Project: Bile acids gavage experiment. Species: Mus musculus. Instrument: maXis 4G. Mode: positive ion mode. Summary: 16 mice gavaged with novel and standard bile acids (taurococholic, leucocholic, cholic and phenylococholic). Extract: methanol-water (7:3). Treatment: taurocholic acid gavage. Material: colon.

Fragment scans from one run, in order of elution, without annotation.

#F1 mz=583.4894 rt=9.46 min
107.089,0.052; 119.087,0.057; 121.108,0.056; 123.124,0.045; 125.098,0.049; 133.103,0.058; 135.121,0.205; 139.106,0.052;
149.131,0.065; 153.126,0.056; 179.138,0.056; 189.168,0.082; 217.197,0.244; 235.207,0.156; 236.205,0.074; 245.221,0.067;
253.221,0.079; 266.106,0.048; 287.118,0.047; 299.137,1.000; 300.144,0.079; 337.172,0.044

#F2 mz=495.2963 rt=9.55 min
98.987,0.052; 104.109,0.048; 118.074,0.058; 133.107,0.072; 149.025,0.056; 179.072,0.058; 183.056,0.054; 184.074,0.166;
234.105,0.053; 247.105,0.060; 291.160,0.071; 493.202,0.049; 493.273,0.085; 493.316,0.057; 495.299,1.000

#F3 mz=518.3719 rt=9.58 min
85.106,0.045; 86.102,0.038; 90.980,0.037; 102.057,0.053; 102.095,0.046; 108.095,0.066; 145.031,0.054; 163.150,0.058;
164.079,0.070; 165.056,0.047; 181.089,0.065; 197.080,0.042; 211.094,0.043; 249.065,0.162; 305.129,0.365; 306.131,0.131;
361.191,1.000; 362.194,0.133; 364.198,0.038; 417.252,0.353; 418.263,0.077; 473.325,0.053

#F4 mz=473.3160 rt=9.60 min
123.092,0.042; 127.079,0.043; 133.103,0.053; 137.059,0.036; 149.137,0.042; 152.079,0.036; 155.030,0.059; 180.179,0.040;
182.124,0.040; 249.066,0.700; 250.074,0.160; 291.117,0.066; 305.127,0.984; 306.129,0.303; 347.170,0.042; 361.148,0.050;
361.192,1.000; 362.191,0.284; 363.191,0.041; 417.255,0.053; 417.364,0.077; 443.247,0.037

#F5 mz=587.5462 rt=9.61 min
145.106,0.070; 175.143,0.061; 189.128,0.063; 221.112,0.056; 244.986,0.055; 247.165,0.057; 253.173,0.064; 293.194,0.067;
296.900,0.063; 299.132,0.100; 301.159,0.150; 305.160,0.056; 310.281,0.067; 545.356,0.063; 585.394,0.070; 585.450,0.057;
587.549,1.000

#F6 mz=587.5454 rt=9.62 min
89.064,0.061; 121.070,0.061; 133.105,0.059; 163.075,0.085; 165.094,0.059; 181.078,0.063; 193.116,0.060; 221.200,0.064;
244.978,0.118; 250.880,0.070; 251.121,0.090; 259.211,0.074; 275.168,0.065; 299.139,0.126; 300.139,0.084; 301.154,0.224;
442.211,0.062; 474.364,0.064; 499.450,0.069; 542.846,0.062; 585.445,0.069; 587.547,1.000

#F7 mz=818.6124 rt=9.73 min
101.063,0.055; 103.085,0.038; 133.088,0.049; 145.127,0.045; 147.106,0.069; 163.064,0.040; 164.018,0.060; 177.115,0.170;
184.074,1.000; 185.077,0.137; 191.130,0.060; 203.168,0.047; 204.168,0.038; 213.113,0.075; 267.095,0.045; 360.192,0.039;
387.226,0.087; 481.281,0.614; 482.285,0.116; 499.286,0.053; 577.358,0.052; 638.611,0.047

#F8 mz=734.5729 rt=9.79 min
133.091,0.081; 147.107,0.070; 161.117,0.064; 184.075,1.000; 185.071,0.090; 191.127,0.060; 200.954,0.070; 235.133,0.066;
264.268,0.184; 265.246,0.100; 282.281,0.366; 300.289,0.140; 301.300,0.086; 314.266,0.078; 329.182,0.080; 344.270,0.081;
536.502,0.083; 537.504,0.088; 554.512,0.716; 555.519,0.241; 572.521,0.291; 573.528,0.143

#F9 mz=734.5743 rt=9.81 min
117.093,0.058; 123.082,0.042; 184.074,0.469; 252.268,0.091; 264.267,0.288; 265.255,0.191; 271.105,0.038; 272.255,0.084;
282.276,0.626; 283.282,0.188; 300.286,0.423; 301.289,0.091; 318.300,0.046; 518.491,0.054; 536.501,0.215; 537.504,0.106;
538.510,0.040; 554.511,1.000; 555.514,0.367; 556.513,0.048; 572.525,0.232; 573.527,0.072

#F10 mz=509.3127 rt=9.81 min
76.930,0.054; 121.063,0.080; 128.081,0.073; 139.112,0.058; 148.020,0.066; 158.963,0.061; 168.045,0.068; 170.978,0.066;
219.104,0.059; 256.262,0.101; 283.267,0.086; 303.204,0.059; 320.193,0.053; 335.171,0.072; 337.124,0.055; 348.223,0.057;
433.280,0.082; 507.299,0.058; 509.312,1.000

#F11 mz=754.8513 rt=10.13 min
87.046,0.037; 100.085,0.037; 115.076,0.051; 117.093,0.102; 133.092,0.055; 147.103,0.050; 157.124,0.045; 177.111,0.073;
184.074,1.000; 195.116,0.047; 197.079,0.035; 205.138,0.040; 208.143,0.036; 250.159,0.034; 359.211,0.037; 364.251,0.042;
403.228,0.053; 441.211,0.035; 717.480,0.063; 719.500,0.034; 752.489,0.055; 752.594,0.047

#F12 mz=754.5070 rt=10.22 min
101.057,0.042; 115.081,0.053; 133.088,0.114; 157.126,0.069; 177.112,0.059; 184.075,1.000; 189.156,0.062; 196.117,0.066;
199.094,0.053; 226.954,0.054; 233.174,0.058; 276.931,0.046; 293.142,0.042; 295.149,0.042; 353.187,0.053; 364.266,0.058;
391.242,0.069; 409.235,0.056; 447.210,0.042; 463.263,0.064; 750.541,0.057; 752.511,0.051
